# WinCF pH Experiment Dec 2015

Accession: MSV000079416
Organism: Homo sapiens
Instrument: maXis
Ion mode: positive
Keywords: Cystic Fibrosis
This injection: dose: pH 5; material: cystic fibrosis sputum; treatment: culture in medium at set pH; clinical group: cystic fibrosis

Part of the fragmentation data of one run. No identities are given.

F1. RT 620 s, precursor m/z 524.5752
# Product m/z,Relative %
95.0888,9
118.0867,8
124.0860,11
251.0685,10
254.2505,8
264.2621,13
268.2650,12
268.2959,20
269.3046,9
272.2881,12
282.2812,11
282.3169,11
285.2817,8
322.3454,9
339.2921,8
413.2672,9
453.4474,8
466.5289,11
507.4527,8
521.5453,10
522.5897,15
524.5772,100

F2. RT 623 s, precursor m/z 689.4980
# Product m/z,Relative %
124.0911,15
153.1105,15
155.1218,15
184.0745,13
195.2041,14
197.1363,16
216.9169,15
278.2907,14
285.2312,14
297.2366,14
299.0558,13
300.1603,14
331.2659,17
331.3455,15
341.3456,14
538.6003,20
565.3080,15
629.4988,14
668.7462,19
686.6591,16
687.4994,14
689.4952,100

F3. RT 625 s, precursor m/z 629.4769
# Product m/z,Relative %
95.0865,8
124.0862,11
125.0721,8
125.1321,8
133.0818,9
144.1140,8
174.1524,9
191.0743,8
215.1799,8
257.2584,9
279.2406,7
317.2094,10
319.1927,8
420.3622,7
465.4299,7
562.4928,11
569.5236,8
626.5479,8
627.3872,8
627.4280,13
627.5559,9
629.4758,100

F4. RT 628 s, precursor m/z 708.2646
# Product m/z,Relative %
124.0891,7
173.1255,9
181.1414,6
184.0718,16
193.1573,6
259.2421,9
282.2716,6
424.4682,7
467.0738,6
475.2953,6
667.2391,81
668.2428,27
669.2359,47
670.2334,12
685.2532,13
704.6287,8
705.5325,7
705.6268,7
705.6468,7
706.4647,9
706.5398,100
708.2546,14

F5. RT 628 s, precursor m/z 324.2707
# Product m/z,Relative %
99.0245,6
112.0211,5
113.0296,5
116.0554,7
121.1094,5
129.0583,5
135.1167,5
138.1022,4
140.1774,3
162.9911,3
173.9137,4
186.2225,7
204.1222,3
226.0926,4
231.1179,3
236.2383,5
267.1205,4
273.2997,4
276.1167,4
283.1273,4
293.2067,3
324.2716,100

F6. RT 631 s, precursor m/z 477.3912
# Product m/z,Relative %
121.1066,50
124.0880,44
133.0678,47
137.1319,45
162.0279,52
165.1577,42
175.1450,43
209.1341,41
222.1045,41
224.1713,41
264.8440,45
269.0794,51
282.2777,50
411.3053,43
415.3880,57
416.3911,42
429.2316,48
462.5171,63
475.2817,52
475.3644,72
475.4123,100
477.3864,68

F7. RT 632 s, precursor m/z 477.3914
# Product m/z,Relative %
109.0767,54
110.1047,55
111.1186,84
129.1439,53
167.0434,58
179.1082,51
228.2705,53
254.2371,61
272.1470,62
275.1693,60
295.2966,52
346.3479,64
365.1954,57
416.8230,64
425.3773,63
431.4215,53
434.3457,55
471.2541,52
474.8124,71
475.3164,60
475.3820,87
475.3987,100

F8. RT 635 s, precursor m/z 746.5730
# Product m/z,Relative %
104.1042,11
120.0652,12
139.0425,11
184.0713,100
185.0728,11
186.0810,11
208.9842,12
313.1509,11
341.3038,20
396.4163,12
467.5322,12
560.4872,12
603.5403,37
604.5423,22
605.5482,58
606.5468,25
607.5555,15
670.4070,15
685.6509,12
743.1939,14
743.6218,18
744.6235,36

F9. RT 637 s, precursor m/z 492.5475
# Product m/z,Relative %
96.0890,10
137.0945,7
162.0479,9
183.0562,7
193.0821,7
207.1690,7
242.2916,8
247.2025,6
251.0775,7
253.1418,6
254.2498,15
268.3006,8
270.3144,8
288.9933,6
347.1505,7
363.1613,7
425.2043,7
431.3918,8
452.3720,7
478.4614,7
490.5047,10
492.5488,100

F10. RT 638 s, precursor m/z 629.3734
# Product m/z,Relative %
110.0755,5
125.0919,5
126.0542,5
195.1042,6
219.2108,6
273.1384,5
280.2343,5
288.0012,6
310.2735,6
313.2742,13
319.2218,8
320.2267,5
321.2306,7
353.2672,6
366.3387,6
441.1962,6
551.3486,5
569.4316,7
575.4889,7
627.5408,10
627.5994,6
629.3752,100

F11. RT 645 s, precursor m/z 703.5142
# Product m/z,Relative %
97.0817,9
121.0521,7
131.0714,7
163.0995,7
179.0898,7
179.1765,7
184.0707,36
236.1374,7
304.2803,7
374.3856,7
466.5369,7
576.5017,18
577.4988,7
578.4963,7
633.4954,18
643.4877,14
645.4930,9
645.5646,7
700.5484,17
701.4874,7
701.5561,20
703.5115,100

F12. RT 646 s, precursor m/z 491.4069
# Product m/z,Relative %
95.0845,57
101.0803,59
105.0700,64
109.1038,60
110.0714,54
130.0923,53
140.1444,50
162.9961,58
166.0584,62
167.0975,53
168.0677,58
189.0161,50
209.1226,56
219.0579,48
242.2841,63
254.2463,100
255.2443,50
332.2077,52
379.1740,53
386.2363,50
406.3499,56
489.3759,51

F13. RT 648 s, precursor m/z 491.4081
# Product m/z,Relative %
96.9210,25
124.0890,50
155.0303,25
161.1006,29
162.9960,25
215.9501,35
242.2821,27
248.1540,24
254.2478,100
270.3207,31
282.3211,25
310.3120,28
313.2849,26
325.2836,50
361.3271,28
419.2374,25
444.4465,27
447.2630,26
450.9408,30
489.3431,25
489.4016,37
491.4124,48

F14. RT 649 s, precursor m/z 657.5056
# Product m/z,Relative %
111.1187,9
135.1168,6
139.1015,7
171.1172,6
241.1984,8
262.2465,6
292.2916,6
319.2205,13
329.1170,6
335.2618,7
375.2525,10
376.2802,6
397.3201,6
458.5034,7
465.4509,6
519.4166,6
598.3626,6
599.5769,6
655.4761,12
655.5656,6
655.6112,11
657.5056,100

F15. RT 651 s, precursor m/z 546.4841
# Product m/z,Relative %
97.0816,13
109.1037,11
111.1187,14
124.0868,13
137.1341,13
147.1171,15
149.1300,12
207.0979,13
233.2199,14
282.2413,12
313.2642,13
343.3506,12
430.4067,12
489.4260,18
499.4176,19
503.4798,18
527.4028,12
543.5108,13
544.4713,12
544.5084,16
544.5529,18
546.4891,100

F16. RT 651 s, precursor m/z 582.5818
# Product m/z,Relative %
95.0825,19
109.1021,18
123.1184,16
133.0840,15
137.1357,20
139.1436,14
197.1561,14
216.9153,14
272.3079,14
298.3079,29
299.3091,13
311.2900,80
311.3741,17
312.2938,20
323.2990,13
417.3954,14
451.2281,17
521.5864,18
579.5132,14
579.9025,14
580.6064,14
582.5842,100

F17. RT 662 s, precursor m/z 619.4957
# Product m/z,Relative %
105.0394,16
120.9864,15
135.0242,15
167.1154,16
209.1311,15
282.2747,19
339.1531,16
340.2963,16
352.3573,15
393.9630,14
494.5585,28
517.5063,16
521.2303,18
557.4558,40
558.4510,29
559.4696,49
603.5720,17
616.5252,15
616.5770,29
617.4761,100
617.5796,50
619.5020,76

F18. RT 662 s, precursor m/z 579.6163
# Product m/z,Relative %
109.1058,8
115.0823,7
123.1166,8
137.1297,7
151.1467,8
161.0124,7
201.1621,7
226.9510,8
238.1116,8
247.1739,11
282.3154,20
283.3236,13
298.3086,79
302.2479,8
311.2920,100
311.3361,9
312.3000,18
339.3215,11
520.5820,70
521.5849,26
522.5883,12
577.5530,13

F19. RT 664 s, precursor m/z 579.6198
# Product m/z,Relative %
151.1566,9
165.1605,9
173.0757,9
196.1804,11
207.1087,9
254.2495,10
282.3142,31
296.2884,9
296.3333,12
297.3329,9
298.3087,93
298.3725,10
299.3132,16
311.2928,100
316.3164,12
479.5635,10
494.5786,10
520.5796,82
521.5844,36
522.5912,11
538.5880,11
577.4965,10

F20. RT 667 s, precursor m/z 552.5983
# Product m/z,Relative %
127.1411,14
179.0948,14
264.2651,25
267.2532,13
268.2983,19
296.2948,13
296.3292,25
311.2886,19
325.0396,14
464.5180,13
492.5494,64
493.5494,23
494.5638,100
495.5669,36
496.5710,16
497.2715,14
510.5641,18
511.5684,14
532.4827,16
532.5461,29
550.6315,35
552.6028,34

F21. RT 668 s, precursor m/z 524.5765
# Product m/z,Relative %
127.1526,2
133.9823,2
147.9938,2
254.2812,2
268.2974,9
268.3305,2
269.2996,2
270.2831,3
272.2933,5
273.1190,2
275.0593,2
282.3182,9
283.3155,3
286.3094,6
298.3144,2
299.3625,2
310.3090,2
506.5649,10
507.5719,5
521.3328,2
522.5913,5
524.5773,100

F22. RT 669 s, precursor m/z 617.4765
# Product m/z,Relative %
125.0832,11
162.0459,10
164.0716,11
193.0855,12
261.1276,9
263.1844,9
317.2919,11
337.3438,9
363.9245,10
412.3955,9
489.3253,10
494.5771,10
499.4552,14
537.3657,9
557.4578,40
558.4602,16
558.5564,11
559.4769,21
560.4905,13
615.4883,9
615.5795,75
617.4809,100

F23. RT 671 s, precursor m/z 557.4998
# Product m/z,Relative %
151.0860,19
162.0891,22
166.0997,22
216.9194,29
219.0730,21
223.0929,21
255.2411,20
270.2740,21
280.2601,19
305.1239,23
442.4591,21
443.3000,19
489.3918,20
499.4477,21
501.4177,31
515.4113,21
542.4010,21
554.2570,20
554.5634,27
555.5563,47
555.6230,23
557.4996,100

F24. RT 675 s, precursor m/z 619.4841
# Product m/z,Relative %
111.1125,9
125.0690,11
126.1414,12
153.1305,9
220.1097,12
291.2968,9
339.1754,10
375.1399,9
395.1559,10
494.5649,12
495.5775,9
557.4516,48
558.4642,21
559.4665,26
559.5020,27
560.4997,100
561.5027,44
585.6184,10
616.5200,14
616.5901,11
617.4808,82
617.5756,17

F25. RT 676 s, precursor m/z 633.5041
# Product m/z,Relative %
110.0694,17
125.0690,22
268.2976,20
284.3025,22
287.3137,18
320.2448,19
321.2416,18
366.3728,21
376.2997,19
443.3496,17
510.5503,20
511.4423,34
562.0854,17
562.5081,56
572.4732,22
573.3155,19
573.4841,26
618.6393,20
631.4366,24
631.4886,92
631.5234,36
633.5091,100

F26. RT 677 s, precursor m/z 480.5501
# Product m/z,Relative %
111.0853,8
124.0870,9
135.0036,11
183.1134,7
187.1407,7
212.2391,11
228.2650,10
242.2840,9
249.1387,9
254.2827,8
278.0891,7
284.2859,9
349.1994,8
357.1642,8
418.3012,8
421.2186,9
436.2627,8
441.2929,7
465.6702,9
477.3507,9
478.4458,9
480.5492,100

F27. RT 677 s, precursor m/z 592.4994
# Product m/z,Relative %
97.1053,22
127.1504,22
179.1485,23
209.1861,20
310.3109,22
311.3140,27
375.3057,23
453.2832,22
494.5591,25
520.4144,21
529.4460,35
530.4655,38
531.4705,100
531.7127,21
532.4742,35
589.4087,25
589.4407,29
589.4836,62
589.9321,23
590.4722,47
590.5607,61
592.5047,98

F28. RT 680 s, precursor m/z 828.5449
# Product m/z,Relative %
109.0764,3
124.0868,17
125.0841,3
148.0877,3
162.1003,4
163.0985,5
164.1166,6
165.1128,11
166.0979,100
167.0979,10
168.1110,4
226.9461,2

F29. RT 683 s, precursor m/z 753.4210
# Product m/z,Relative %
94.0653,8
109.1079,9
146.9837,15
166.0892,9
169.1958,8
196.8632,9
213.0070,8
332.1064,9
495.2686,9
551.3236,11
552.3204,11
573.4940,9
607.3956,29
608.3972,12
663.4531,36
664.4547,17
685.1011,12
685.4344,100
685.6528,9
686.4399,50
687.4323,14
697.4774,9

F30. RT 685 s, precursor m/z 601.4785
# Product m/z,Relative %
109.1059,7
190.9177,8
213.0100,7
260.9542,8
278.1785,6
311.2909,9
312.1010,6
312.2976,8
342.8059,7
349.1994,7
403.0469,6
532.4371,7
543.4379,8
543.4750,8
561.4974,7
569.0255,6
569.5425,6
598.5781,8
598.6355,6
599.4442,6
599.5242,15
601.4806,100

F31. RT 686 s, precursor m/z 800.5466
# Product m/z,Relative %
95.0670,12
109.0778,12
121.0673,13
122.0724,21
132.0632,14
135.0943,14
136.0868,32
136.1152,20
137.0789,29
137.1065,93
138.0686,12
138.1041,100
139.0499,12
139.0976,30
139.1215,14
140.0761,14
141.0813,17
141.1067,12
141.1487,13
184.0686,13
324.2664,13
685.4470,17

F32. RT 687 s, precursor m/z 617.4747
# Product m/z,Relative %
109.0995,13
111.1207,27
123.1187,13
139.1177,17
196.2164,14
208.2035,14
217.0821,15
337.1606,15
419.2332,14
459.4186,14
497.4627,19
499.4375,24
533.5238,14
535.5231,14
557.4505,35
558.4581,18
559.5045,87
560.5021,100
561.5043,18
566.2207,13
615.5781,43
617.4788,90

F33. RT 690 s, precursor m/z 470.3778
# Product m/z,Relative %
95.0884,11
123.0814,10
124.0869,9
132.0975,9
180.1075,9
181.0130,10
184.9795,8
226.2510,9
226.9482,11
244.2658,12
281.0438,8
299.1904,14
327.2158,9
331.1797,9
335.2475,8
343.2292,9
374.9782,9
393.1154,9
454.2018,9
467.5365,19
468.5089,10
470.3765,100

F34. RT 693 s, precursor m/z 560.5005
# Product m/z,Relative %
133.1045,6
137.0598,7
177.1079,7
191.1262,6
199.0670,6
207.8910,6
241.8068,5
255.1166,7
280.2586,14
281.2985,5
282.2866,10
288.9398,6
305.2968,9
306.2783,11
379.1970,5
426.3291,5
484.4818,5
491.1291,6
516.4145,6
517.3931,6
558.5554,20
560.5013,100

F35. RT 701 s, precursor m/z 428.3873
# Product m/z,Relative %
116.0828,7
156.0745,7
158.9643,10
174.9971,8
177.0935,8
207.1700,8
225.0390,9
237.1440,9
241.0415,8
241.1712,7
259.1754,8
286.3043,6
294.0861,7
294.9458,6
317.2110,7
340.3082,6
360.3727,8
361.2752,6
371.2197,7
412.3517,8
426.2606,8
428.3882,100

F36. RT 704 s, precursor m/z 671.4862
# Product m/z,Relative %
118.0871,14
221.0481,13
257.1483,18
270.9643,14
310.3118,19
329.2418,19
348.1889,13
373.2357,13
511.3750,74
512.3835,24
513.3771,18
559.3918,13
561.4342,13
567.4410,15
568.4380,28
585.4464,35
586.4511,16
604.5417,14
605.5345,22
627.4540,14
627.5203,14
671.4838,100

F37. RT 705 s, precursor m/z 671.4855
# Product m/z,Relative %
137.1133,14
140.0877,15
162.0745,15
177.0496,15
257.1523,29
332.2834,16
333.1682,14
425.3525,14
442.0314,15
511.3751,91
511.5493,20
512.3800,29
538.5844,16
567.4355,17
568.4447,20
585.4415,25
585.5885,15
586.4543,14
604.5296,16
627.4622,35
628.5715,16
671.4827,100

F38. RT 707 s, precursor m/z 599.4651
# Product m/z,Relative %
122.0777,4
123.1167,3
164.9282,4
293.2033,4
311.2938,13
312.2987,5
321.2452,3
333.1942,3
344.8701,4
347.2776,4
388.3530,3
410.2264,4
460.5066,3
471.4274,3
539.5845,4
557.4716,3
558.5563,11
558.6409,4
559.5626,9
597.2792,3
597.5353,4
599.4646,100

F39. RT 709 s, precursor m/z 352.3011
# Product m/z,Relative %
93.0677,13
100.0755,11
109.0767,12
124.0868,18
126.0386,11
140.1231,13
148.0903,13
158.9606,12
166.0865,11
174.1049,18
207.1293,9
213.1113,10
220.1389,11
233.1530,9
239.0881,11
240.1220,9
269.1905,11
284.2989,10
296.1514,10
314.1549,10
327.2802,15
352.3021,100

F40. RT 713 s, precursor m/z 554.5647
# Product m/z,Relative %
125.0229,11
158.0796,10
177.1105,11
194.0836,10
227.2504,12
252.2648,11
264.2671,88
265.2713,24
267.2825,11
268.3009,11
270.2787,19
282.2762,29
282.3127,23
311.2932,11
389.1323,10
493.5508,15
496.5671,12
510.5382,10
536.4481,10
551.5917,13
552.5993,15
554.5636,100

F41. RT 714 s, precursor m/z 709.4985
# Product m/z,Relative %
120.9688,14
172.0797,16
184.0728,14
207.0205,12
293.1688,11
337.2701,13
342.1689,12
351.1963,11
391.2527,13
399.2359,11
440.9203,13
459.4527,12
509.5925,11
641.5104,100
642.5172,39
643.5142,15
647.5621,18
673.5925,12
687.9909,12
705.5608,15
705.6327,17
706.5640,18

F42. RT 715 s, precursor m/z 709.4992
# Product m/z,Relative %
159.0007,9
182.1942,9
184.0760,17
252.8736,12
264.2719,11
265.1322,10
327.2250,14
370.3574,11
410.4836,12
431.3515,10
455.3630,9
510.5604,17
517.4549,9
525.4504,9
539.3899,9
574.5225,10
641.5115,100
642.5142,50
642.7415,10
668.4280,13
706.5522,12
706.5883,9

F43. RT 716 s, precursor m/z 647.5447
# Product m/z,Relative %
110.0785,11
111.0832,11
123.1189,9
127.0854,9
154.0494,10
215.1274,10
221.2141,10
264.2674,100
265.1520,11
282.2735,43
327.1834,10
365.2727,10
381.3490,10
537.5632,17
557.5138,11
585.4948,33
586.5040,24
587.4966,19
587.5388,15
644.6210,13
645.5095,99
645.6157,22

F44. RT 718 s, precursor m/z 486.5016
# Product m/z,Relative %
93.0447,12
105.0680,13
108.0907,14
142.9350,12
149.0215,15
149.1348,12
158.9643,11
175.0873,13
177.0577,16
180.1127,12
198.8680,11
207.0951,13
216.9212,22
217.0764,17
235.0998,17
271.1249,11
298.1698,15
321.2343,11
379.1778,11
483.3626,13
484.3683,13
486.5028,100

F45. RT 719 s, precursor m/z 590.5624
# Product m/z,Relative %
123.0414,11
124.0843,10
184.9843,11
190.9336,11
197.1166,10
258.9310,10
283.1833,11
309.2924,18
319.2699,10
325.2687,11
361.2509,10
365.2062,12
401.2557,10
509.5678,10
510.0974,12
529.4434,11
571.4162,10
585.6600,12
587.5963,22
588.5367,14
588.6198,16
590.5604,100

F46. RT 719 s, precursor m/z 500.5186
# Product m/z,Relative %
104.0088,10
123.1208,15
124.0843,11
125.0494,12
131.0687,12
142.1325,13
150.0657,12
152.1575,10
178.0958,10
178.9776,11
180.1043,10
237.0357,12
264.2682,13
279.0968,13
372.1646,10
408.2988,11
453.3240,10
497.5415,11
497.5748,18
498.3932,11
498.5811,12
500.5156,100

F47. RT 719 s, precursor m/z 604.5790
# Product m/z,Relative %
153.1669,16
161.0777,14
163.0744,16
164.9200,14
177.0679,19
207.0975,15
216.9178,13
280.2005,18
301.1493,18
306.1826,16
307.1573,15
329.2064,18
364.3595,17
375.2736,14
379.2041,13
409.9232,14
497.4174,15
541.5564,16
555.4909,16
602.5122,16
602.5609,33
604.5784,100

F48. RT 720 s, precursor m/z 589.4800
# Product m/z,Relative %
124.0878,69
134.1064,64
147.0014,65
166.1224,60
189.1555,58
193.0826,63
297.1238,62
306.2857,79
308.2949,71
311.2584,60
325.1260,69
330.2467,84
335.2582,69
351.1722,58
359.2406,64
361.1912,65
472.1265,64
586.5025,65
586.6042,98
587.4989,100
587.5446,73
587.5809,62

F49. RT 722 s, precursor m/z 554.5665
# Product m/z,Relative %
181.0129,4
226.9555,4
250.1749,4
252.2630,5
252.2892,5
254.2836,5
264.2668,17
268.2988,5
280.2810,4
282.2785,15
282.3106,4
283.2876,4
313.1867,4
368.2067,4
511.3969,4
518.6104,4
533.4094,5
535.5648,6
536.5810,8
551.5865,8
552.6067,12
554.5650,100

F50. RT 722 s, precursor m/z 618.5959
# Product m/z,Relative %
123.9429,7
137.1344,7
176.0698,8
255.0532,8
268.0307,7
310.3206,9
339.3033,8
358.3670,7
476.4992,9
510.5992,7
557.4655,16
558.4872,10
559.5049,9
561.5007,7
571.4269,7
604.5493,8
615.5848,9
616.3615,9
616.4404,7
616.4969,11
616.5751,21
618.5982,100

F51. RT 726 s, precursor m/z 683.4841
# Product m/z,Relative %
100.0260,10
118.0895,14
167.0874,11
175.0981,11
253.2060,14
278.0991,12
301.1400,10
313.2751,9
317.2177,10
319.2177,12
398.4071,9
408.2038,10
508.5828,23
544.5880,9
552.3441,11
609.8355,11
615.4967,100
616.5014,21
617.4913,11
617.5919,11
656.0493,11
681.5317,11

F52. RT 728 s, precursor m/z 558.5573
# Product m/z,Relative %
135.0820,13
158.9633,11
190.0506,16
216.9242,16
231.2176,14
239.2358,14
244.1061,14
324.3273,10
357.2390,10
397.2727,11
407.2360,10
423.2729,11
489.3733,11
500.4336,11
514.5262,11
519.5844,11
541.5618,10
555.4818,10
555.5653,37
556.4532,10
556.5747,100
558.5630,80

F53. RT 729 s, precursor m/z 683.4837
# Product m/z,Relative %
125.1342,13
135.0011,12
182.1997,13
199.1709,14
233.1744,14
237.1097,10
239.0913,11
281.2604,14
293.1694,11
295.1876,12
395.3849,12
495.3060,10
523.2976,10
540.5636,18
615.4943,100
616.4940,49
617.4987,25
634.6474,11
644.6221,13
664.4871,10
666.4769,11
681.6203,20

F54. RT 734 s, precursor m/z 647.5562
# Product m/z,Relative %
139.0825,5
195.0707,5
233.0799,5
252.2677,19
253.2667,6
264.2664,100
264.8504,6
265.2661,6
282.2797,26
292.2950,14
309.2760,5
353.3153,5
368.3848,5
583.6012,5
585.4899,14
587.5176,11
588.5477,5
627.3856,6
632.6360,8
644.6057,6
645.5190,29
647.5500,37

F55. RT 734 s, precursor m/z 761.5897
# Product m/z,Relative %
104.1083,4
124.0911,3
184.0718,100
185.0772,6
205.7752,4
216.9179,4
226.9388,4
249.2604,4
264.2652,3
267.1816,4
283.2035,4
288.0042,5
329.2283,4
419.0009,4
487.3385,3
522.5974,10
523.6055,5
701.5651,4
758.0847,4
758.7197,5
759.5792,13
759.6796,15

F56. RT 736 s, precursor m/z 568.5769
# Product m/z,Relative %
125.0672,14
209.0761,13
235.1724,13
264.2658,81
265.2689,16
282.2686,16
282.3124,12
295.1458,13
305.9635,12
311.2913,20
330.1701,12
339.1487,13
425.1675,14
454.4891,13
521.5787,13
529.4305,13
535.0531,13
565.3687,14
566.3381,18
566.5056,13
566.6275,26
568.5800,100

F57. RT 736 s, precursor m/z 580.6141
# Product m/z,Relative %
109.0993,13
111.1205,12
130.1572,11
158.9653,11
176.9463,12
233.0797,11
254.2922,12
256.1236,11
282.3173,33
296.3293,22
298.3116,13
305.1434,13
329.0297,11
452.4839,22
520.5764,100
521.5825,49
522.5956,75
523.2189,11
523.5995,17
524.6660,13
538.3782,12
578.6605,20

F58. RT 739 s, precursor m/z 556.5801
# Product m/z,Relative %
109.0997,16
158.9698,22
216.9285,13
226.9721,14
227.0263,12
254.2801,18
279.1244,13
286.3120,16
289.1465,13
298.3213,13
299.3110,22
300.2920,13
319.2603,14
343.2321,14
345.2396,13
441.2888,13
513.4598,14
536.5246,15
536.5852,13
553.6204,41
554.5630,33
556.5826,100

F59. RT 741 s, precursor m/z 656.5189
# Product m/z,Relative %
102.1283,14
118.0872,12
125.0875,12
163.1510,14
166.0943,16
212.2041,12
226.9541,11
256.9649,11
282.2748,11
286.3070,12
289.0887,16
354.2769,14
363.2116,12
367.3605,12
381.3099,12
389.3367,11
520.5863,14
524.6172,11
588.5280,100
589.5425,20
599.4921,12
600.5043,12

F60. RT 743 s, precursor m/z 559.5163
# Product m/z,Relative %
119.0830,13
135.1143,13
157.0442,12
163.1510,13
205.0263,14
205.0453,14
208.8899,12
216.9242,13
271.2833,13
273.1747,13
281.2931,19
282.2800,84
291.1881,14
308.2934,78
325.3184,20
365.1274,14
395.2624,13
556.5818,39
557.2929,16
557.4946,14
557.5826,37
559.5143,100

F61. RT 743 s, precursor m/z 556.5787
# Product m/z,Relative %
109.0996,16
123.1167,20
124.0869,17
158.9633,23
160.0680,17
171.0652,19
209.0939,16
212.2389,16
216.9213,16
281.2871,17
284.3008,22
287.1514,16
341.1808,17
343.1812,20
434.1763,19
475.3458,17
495.2264,16
541.0397,17
553.8677,18
554.5633,39
554.6201,23
556.5830,100

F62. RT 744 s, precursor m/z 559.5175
# Product m/z,Relative %
166.0996,9
166.1380,8
193.0027,8
195.0990,8
215.1323,10
281.2993,14
282.2793,56
286.3409,10
289.1735,10
299.3062,10
305.2973,9
308.2939,41
309.1580,9
325.3260,35
494.2628,8
520.2738,9
551.5641,10
556.5880,27
557.4971,11
557.5319,11
557.5860,21
559.5172,100

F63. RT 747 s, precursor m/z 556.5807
# Product m/z,Relative %
138.9069,21
177.0471,17
193.0825,23
216.9241,19
221.1370,22
226.2585,17
227.2026,18
269.1873,16
270.9808,19
283.2507,18
284.2955,24
286.3088,16
300.3638,18
309.1785,18
415.3228,22
511.3653,18
540.5170,17
553.5392,26
553.6030,17
554.5579,28
554.7509,29
556.5788,100
